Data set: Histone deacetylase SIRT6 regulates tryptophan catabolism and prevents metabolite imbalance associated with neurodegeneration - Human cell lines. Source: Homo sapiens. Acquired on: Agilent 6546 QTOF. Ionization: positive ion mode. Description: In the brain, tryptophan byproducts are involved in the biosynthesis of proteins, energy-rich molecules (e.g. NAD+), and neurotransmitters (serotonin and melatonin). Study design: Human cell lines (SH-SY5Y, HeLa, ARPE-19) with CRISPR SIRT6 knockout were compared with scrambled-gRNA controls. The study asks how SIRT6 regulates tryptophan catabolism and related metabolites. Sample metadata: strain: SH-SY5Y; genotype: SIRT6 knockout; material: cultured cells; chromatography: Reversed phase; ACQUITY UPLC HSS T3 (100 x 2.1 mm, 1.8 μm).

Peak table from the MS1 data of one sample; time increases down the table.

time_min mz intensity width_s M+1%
8.30 872.702 5.2e4 28 142
8.30 748.425 4.9e4 25 -
8.30 806.034 4.9e4 21 59
8.30 776.219 4.0e4 29 -
8.30 722.479 3.6e4 19 -
8.30 911.732 3.5e4 28 52
8.30 911.036 3.4e4 30 -
8.30 997.277 3.0e4 26 -
8.30 997.659 2.7e4 26 55
8.30 776.735 2.7e4 21 -
8.30 873.203 2.7e4 26 125
8.30 722.721 2.6e4 21 -
8.30 953.265 2.5e4 24 -
8.30 872.618 2.5e4 25 163
8.30 748.569 2.2e4 26 74
8.30 873.994 2.1e4 24 -
8.30 806.494 2.0e4 25 -
8.30 698.564 1.9e4 21 -
8.30 698.431 1.8e4 14 -
8.30 807.494 1.8e4 23 -
8.30 874.617 1.7e4 25 79
8.30 807.455 1.7e4 20 -
8.30 806.149 1.7e4 25 -
8.32 838.034 1.1e5 26 -
8.32 872.869 9.6e4 28 36
8.32 805.803 9.4e4 29 27
8.32 838.075 8.8e4 29 26
8.32 872.786 8.4e4 24 -
8.32 837.874 7.5e4 30 51
8.32 776.107 7.3e4 24 -
8.32 952.129 7.1e4 23 44
8.32 805.957 7.0e4 28 -
8.32 872.743 6.6e4 28 89
8.32 805.995 6.1e4 24 -
8.32 748.246 5.7e4 25 -
8.32 910.994 5.3e4 26 33
8.32 838.235 5.0e4 25 -
8.32 722.618 3.8e4 23 -
8.32 872.661 3.5e4 28 215
8.32 806.648 3.4e4 26 -
8.32 838.275 3.3e4 26 -
8.32 722.652 2.9e4 25 -
8.32 748.532 2.8e4 28 -
8.32 838.713 2.6e4 25 -
8.32 873.951 2.5e4 30 -
8.32 952.447 2.4e4 24 -
8.32 953.307 2.1e4 33 -
8.32 998.562 2.1e4 23 -
8.32 874.034 2.0e4 21 -
8.32 874.784 2.0e4 23 -
8.32 997.182 2.0e4 21 226
8.32 807.532 2.0e4 19 -
8.32 839.673 1.9e4 24 65
8.34 664.171 1.2e5 6 -
8.34 275.074 1.2e5 5 -
8.34 160.042 1.2e5 6 -
8.34 483.154 9.0e4 6 -
8.34 910.950 6.5e4 29 43
8.34 805.611 3.9e4 25 -
8.34 838.315 2.8e4 29 -
8.34 952.990 2.1e4 20 -
8.34 194.117 2.1e4 56 -
8.34 698.463 2.1e4 18 -
8.34 910.513 1.9e4 30 -
8.34 396.153 1.9e4 11 -
8.34 698.597 1.7e4 16 -
8.36 374.170 3.1e4 10 -
8.36 837.754 2.7e4 26 -
8.36 394.197 2.2e4 15 -
8.36 698.497 2.0e4 20 -
8.36 334.294 1.8e4 8 -
8.38 698.531 1.8e4 29 -
8.40 204.105 7.1e4 5 -
8.40 165.088 5.0e4 5 -
8.40 185.115 3.1e4 8 -
8.40 953.132 2.4e4 14 -
8.40 997.529 2.1e4 8 -
8.42 116.107 8.2e4 5 -
8.42 649.318 4.0e4 5 -
8.42 138.906 2.2e4 54 -
8.44 273.167 1.0e5 9 -
8.44 789.867 4.2e4 5 95
8.46 80.948 9.6e4 130 -
8.46 217.154 4.4e4 5 -
8.50 537.150 3.2e4 10 -
8.50 158.962 3.2e4 249 -
8.50 156.042 2.4e4 69 -
8.53 208.097 7.7e4 5 -
8.53 122.060 5.9e4 5 -
8.53 82.945 3.5e4 129 -
8.53 146.165 2.5e4 84 -
8.53 169.058 2.2e4 183 -
8.55 138.055 7.9e4 6 -
8.55 223.094 2.0e4 9 -
8.55 101.071 1.9e4 58 -
8.57 172.042 5.9e4 6 -
8.57 440.148 4.9e4 5 -
8.59 229.141 6.5e4 11 -
8.59 398.171 2.3e4 5 -
8.59 926.168 1.7e4 5 -
